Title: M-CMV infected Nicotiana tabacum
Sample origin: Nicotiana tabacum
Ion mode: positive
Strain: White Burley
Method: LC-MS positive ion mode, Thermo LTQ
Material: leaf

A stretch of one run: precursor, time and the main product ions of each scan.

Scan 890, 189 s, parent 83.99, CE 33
83.88,100.0

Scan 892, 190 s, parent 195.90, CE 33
181.67,5.6 / 178.01,5.9 / 177.07,4.1 / 163.81,100.0 / 163.09,16.6

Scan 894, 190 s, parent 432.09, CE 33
415.37,5.5 / 414.38,21.7 / 413.72,11.8 / 396.97,6.8 / 379.41,4.3 / 378.80,5.1
234.94,33.3 / 219.15,4.6 / 217.13,100.0 / 201.10,6.7 / 199.18,33.1 / 157.13,4.2

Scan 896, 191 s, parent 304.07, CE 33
286.83,100.0 / 286.12,9.7 / 198.99,18.6

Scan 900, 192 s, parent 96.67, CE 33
96.93,100.0 / 68.95,1.1

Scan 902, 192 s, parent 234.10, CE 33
217.09,100.0

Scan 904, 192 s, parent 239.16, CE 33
228.66,11.8 / 222.12,12.3 / 221.10,100.0 / 220.24,66.8 / 212.34,6.9 / 211.31,12.8
210.28,11.0 / 208.20,6.3 / 207.16,18.0 / 206.06,33.3 / 202.06,6.9 / 197.19,32.5
194.98,16.6 / 193.15,13.0 / 191.91,20.6 / 188.24,7.3 / 187.55,6.7 / 183.20,18.9
177.07,10.2 / 169.31,9.4 / 163.97,14.2 / 162.88,6.9 / 161.64,9.5 / 148.22,6.8
135.96,12.3 / 118.87,8.3 / 109.90,7.1 / 96.09,6.3

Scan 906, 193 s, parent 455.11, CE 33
239.03,100.0

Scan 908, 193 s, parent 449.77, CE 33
440.66,33.7 / 434.63,38.1 / 433.09,100.0 / 432.22,59.0 / 431.41,44.5 / 430.70,75.6
422.35,25.5 / 420.30,43.9 / 418.27,29.7 / 414.96,36.5 / 413.51,18.2 / 405.37,34.8
404.54,15.1 / 403.31,35.5 / 398.25,19.9 / 392.27,18.0 / 368.11,22.6 / 363.10,19.7
360.49,15.2 / 335.31,51.2 / 320.63,15.6 / 310.96,30.1 / 301.01,31.7 / 287.29,34.5
284.85,16.1 / 258.22,41.9 / 240.06,15.8 / 203.16,20.4

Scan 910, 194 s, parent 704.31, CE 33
686.28,100.0 / 654.32,4.7 / 542.13,19.3 / 524.32,38.5

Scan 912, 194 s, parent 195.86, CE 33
181.72,5.1 / 178.03,5.1 / 177.08,4.9 / 163.85,100.0

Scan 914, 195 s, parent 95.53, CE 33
95.83,100.0 / 94.90,90.8

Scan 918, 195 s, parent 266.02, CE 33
231.06,100.0

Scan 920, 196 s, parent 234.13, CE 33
217.13,100.0

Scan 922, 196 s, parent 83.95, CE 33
83.86,100.0 / 55.02,0.1

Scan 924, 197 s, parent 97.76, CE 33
97.85,100.0 / 68.91,2.3 / 54.91,2.3

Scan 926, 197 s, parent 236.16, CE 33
218.89,8.0 / 158.95,100.0

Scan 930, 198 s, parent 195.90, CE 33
181.80,4.6 / 178.08,5.7 / 177.05,4.4 / 163.96,100.0 / 163.03,12.4

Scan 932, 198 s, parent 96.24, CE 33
95.85,100.0 / 68.95,0.3 / 67.98,0.3

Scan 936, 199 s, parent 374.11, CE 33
338.90,100.0 / 321.01,55.7 / 303.15,13.5 / 266.02,7.0 / 249.04,12.4 / 248.16,9.5
235.21,7.4 / 231.07,16.2 / 217.08,18.6 / 199.12,9.6 / 194.97,11.9 / 171.15,5.9
126.96,31.6

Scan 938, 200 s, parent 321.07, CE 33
302.87,28.2 / 182.03,100.0

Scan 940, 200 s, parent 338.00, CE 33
328.36,17.3 / 327.63,10.5 / 322.81,20.1 / 321.14,100.0 / 320.28,76.0 / 319.44,23.5
318.37,7.5 / 314.98,7.6 / 305.92,9.9 / 304.78,46.0 / 303.25,5.6 / 302.10,7.7
301.24,33.0 / 299.28,7.7 / 296.86,7.3 / 295.37,5.3 / 293.26,5.6 / 292.12,8.5
291.17,9.5 / 290.20,14.2 / 267.39,9.1 / 235.95,16.6 / 214.08,6.2 / 206.04,17.3
204.90,15.6 / 193.16,6.8 / 159.00,5.8 / 121.99,6.8

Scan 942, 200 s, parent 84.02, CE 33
83.80,100.0 / 68.99,0.1 / 55.01,0.1

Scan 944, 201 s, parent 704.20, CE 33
686.23,100.0 / 654.41,4.6 / 542.16,7.9 / 524.31,42.2

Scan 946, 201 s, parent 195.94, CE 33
181.75,4.9 / 178.08,4.2 / 163.90,100.0 / 163.23,20.5

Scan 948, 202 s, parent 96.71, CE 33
96.86,100.0 / 68.91,0.7

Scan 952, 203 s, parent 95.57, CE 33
95.88,100.0 / 94.89,68.1

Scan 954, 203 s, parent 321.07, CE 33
303.23,9.3 / 182.04,100.0

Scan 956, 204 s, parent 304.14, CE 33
286.91,100.0 / 286.21,27.0 / 199.09,19.7

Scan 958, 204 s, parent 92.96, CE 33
93.05,100.0 / 74.26,1.7 / 63.87,1.8 / 60.80,2.3

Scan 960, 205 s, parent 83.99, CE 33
83.89,100.0 / 83.03,3.1

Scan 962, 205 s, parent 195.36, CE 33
195.01,17.0 / 178.05,22.5 / 177.03,100.0 / 176.13,24.4 / 163.92,54.0 / 163.00,51.5
161.91,4.2 / 136.11,5.0 / 135.01,6.5

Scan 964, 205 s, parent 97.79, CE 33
97.91,100.0 / 68.84,1.4 / 54.89,0.5

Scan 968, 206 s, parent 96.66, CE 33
96.97,90.1 / 95.94,100.0

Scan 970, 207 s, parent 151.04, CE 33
151.05,22.7 / 124.02,7.9 / 123.00,100.0 / 122.00,4.2

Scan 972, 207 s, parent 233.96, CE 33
216.96,100.0 / 216.27,6.8 / 151.01,54.6 / 150.10,6.1

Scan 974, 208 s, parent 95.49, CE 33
95.96,100.0 / 94.97,94.8

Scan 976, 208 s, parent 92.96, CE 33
92.92,100.0 / 75.01,1.1 / 60.87,1.6

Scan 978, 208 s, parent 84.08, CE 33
83.82,100.0

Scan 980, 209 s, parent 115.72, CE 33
116.00,96.3 / 96.80,14.1 / 87.83,5.0 / 84.00,100.0 / 83.08,5.3 / 69.79,4.8

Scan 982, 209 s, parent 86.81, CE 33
86.82,100.0 / 69.99,0.1 / 59.01,0.1

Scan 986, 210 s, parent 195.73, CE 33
181.84,4.3 / 177.97,4.8 / 177.03,4.0 / 164.00,100.0 / 163.17,21.2

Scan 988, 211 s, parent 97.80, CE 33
97.94,100.0 / 68.91,1.8 / 55.02,0.9

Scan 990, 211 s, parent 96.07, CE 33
95.83,100.0 / 94.92,60.6

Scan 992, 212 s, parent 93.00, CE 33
92.84,100.0 / 90.86,1.2 / 84.94,2.4 / 74.91,1.4 / 73.96,1.6 / 62.86,1.1
60.86,2.7 / 56.89,0.4

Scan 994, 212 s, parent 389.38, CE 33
372.28,45.5 / 371.22,71.1 / 344.21,10.0 / 343.25,13.0 / 326.31,27.0 / 325.39,40.6
314.24,29.1 / 313.32,100.0 / 312.50,7.7

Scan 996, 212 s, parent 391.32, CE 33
373.31,22.2 / 372.31,100.0 / 345.33,5.2 / 344.33,16.1 / 327.36,9.7 / 326.34,37.1
325.47,8.3 / 315.24,13.2 / 314.22,67.6 / 313.32,38.2

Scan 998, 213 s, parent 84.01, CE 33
83.90,100.0 / 83.10,4.2

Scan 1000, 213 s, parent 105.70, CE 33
105.93,100.0 / 88.98,1.5 / 87.95,4.3 / 86.95,1.2 / 72.93,1.9 / 59.91,1.6

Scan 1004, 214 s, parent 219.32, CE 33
201.25,12.9 / 200.22,100.0 / 174.08,5.1 / 105.94,21.3 / 101.94,17.5 / 87.97,22.3
69.88,5.3

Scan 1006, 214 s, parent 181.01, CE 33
134.99,21.6 / 134.00,100.0 / 132.92,56.3
